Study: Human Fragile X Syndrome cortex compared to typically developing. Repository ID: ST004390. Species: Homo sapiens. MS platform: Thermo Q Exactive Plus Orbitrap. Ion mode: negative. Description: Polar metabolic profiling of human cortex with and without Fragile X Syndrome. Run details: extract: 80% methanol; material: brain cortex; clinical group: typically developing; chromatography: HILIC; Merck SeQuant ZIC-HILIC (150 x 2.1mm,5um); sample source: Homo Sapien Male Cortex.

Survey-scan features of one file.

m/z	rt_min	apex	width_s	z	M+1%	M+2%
609.180	10.33	1.6e5	17	1	23	-
356.388	10.33	3.6e4	6	-	-	-
350.103	10.35	2.3e5	22	1	19	-
535.085	10.35	1.1e5	19	2	53	-
666.142	10.35	8.8e4	12	-	-	-
156.066	10.35	6.5e4	21	-	-	-
325.053	10.35	5.6e4	17	-	-	-
341.040	10.35	5.1e4	16	-	-	-
130.533	10.37	6.6e4	21	-	-	-
303.117	10.37	6.2e4	9	-	-	-
303.142	10.37	5.2e4	6	-	-	-
364.056	10.37	4.9e4	20	-	-	-
117.074	10.37	4.6e4	11	-	-	-
164.115	10.37	3.9e4	11	-	-	-
341.030	10.37	3.8e4	15	-	-	-
393.081	10.38	4.6e4	20	-	-	-
115.075	10.40	2.8e5	88	-	-	-
151.539	10.40	1.0e5	9	-	-	-
643.291	10.40	8.9e4	22	-	-	-
121.518	10.40	8.8e4	17	-	-	-
303.030	10.40	6.7e4	6	-	-	-
345.040	10.40	6.4e4	20	-	-	-
156.029	10.40	5.5e4	27	-	-	-
615.260	10.40	1.9e5	22	1	41	-
629.158	10.40	1.5e5	13	1	32	-
447.063	10.40	5.6e4	20	-	-	-
118.040	10.42	8.5e4	7	-	-	-
630.279	10.42	6.0e4	19	-	-	-
100.039	10.42	3.6e4	9	-	-	-
259.094	10.42	7.2e4	25	-	-	-
373.100	10.42	5.1e4	19	-	-	-
302.011	10.42	4.7e4	10	-	-	-
585.096	10.42	3.9e4	17	-	-	-
83.024	10.44	2.5e5	6	-	-	-
145.051	10.44	2.2e5	6	-	-	-
132.056	10.44	2.1e5	9	-	-	-
91.029	10.44	1.5e5	6	-	-	-
157.051	10.44	1.1e5	4	-	-	-
120.056	10.44	9.6e4	7	-	-	-
121.051	10.44	9.5e4	4	-	-	-
124.051	10.44	8.6e4	4	-	-	-
123.055	10.44	8.2e4	6	-	-	-
150.066	10.44	7.9e4	6	-	-	-
82.040	10.44	7.8e4	7	-	-	-
601.244	10.44	7.4e4	23	-	-	-
110.035	10.44	6.6e4	9	-	-	-
94.029	10.44	3.7e4	23	-	-	-
462.030	10.45	4.4e4	23	-	-	-
241.059	10.47	6.2e4	23	-	-	-
309.009	10.47	4.7e4	30	-	-	-
201.113	10.47	3.9e4	77	-	-	-
744.085	10.47	3.8e4	14	-	-	-
629.276	10.47	1.8e5	22	-	-	-
423.043	10.47	1.7e5	17	-	-	-
569.239	10.47	9.6e4	21	-	-	-
332.021	10.47	7.9e4	15	-	-	-
546.107	10.47	7.7e4	14	-	-	-
381.061	10.47	5.9e4	29	-	-	-
91.021	10.49	1.3e5	285	-	-	-
368.059	10.49	9.3e4	17	1	14	-
402.011	10.49	4.4e4	13	-	-	-
126.027	10.49	3.9e4	19	-	-	-
371.538	10.50	5.1e4	10	-	-	-
545.103	10.52	3.5e5	13	-	-	-
593.159	10.52	6.2e4	14	1	23	-
207.039	10.52	4.8e4	30	-	-	-
393.109	10.52	1.1e5	16	1	14	-
445.024	10.52	5.3e4	23	-	-	-
87.007	10.54	1.2e5	16	-	-	-
206.038	10.59	2.8e5	33	-	-	-
201.135	10.59	9.5e4	20	-	-	-
130.040	10.59	6.5e4	9	-	-	-
89.020	10.59	5.1e4	9	-	-	-
134.035	10.59	5.0e4	6	-	-	-
136.051	10.59	4.9e4	10	-	-	-
334.880	10.59	4.7e4	25	-	-	-
471.066	10.61	2.0e5	13	1	13	-
132.029	10.61	2.0e5	31	-	-	-
118.950	10.61	6.1e4	48	-	-	-
114.018	10.61	5.1e4	17	-	-	-
124.006	10.61	4.6e4	12	-	-	-
160.061	10.61	4.5e4	13	-	-	-
134.017	10.61	4.0e4	7	-	-	-
242.067	10.62	3.8e5	12	1	14	-
132.867	10.64	4.1e4	39	-	-	-
357.000	10.64	7.0e4	18	-	-	-
356.862	10.64	3.9e4	23	-	-	-
209.030	10.66	3.1e5	28	-	-	-
254.913	10.66	1.3e5	31	-	-	-
236.903	10.66	1.1e5	30	-	-	-
314.906	10.66	6.0e4	24	-	-	-
332.110	10.66	5.4e4	13	-	-	-
124.039	10.66	5.0e4	74	-	-	-
338.067	10.66	4.6e4	12	-	-	-
220.899	10.66	3.8e4	31	-	-	-
135.044	10.66	3.8e4	166	-	-	-
234.913	10.68	2.0e5	26	-	-	-
194.946	10.68	2.0e5	31	-	-	-
337.000	10.68	1.9e5	12	1	8	-
216.928	10.68	1.6e5	32	-	-	-
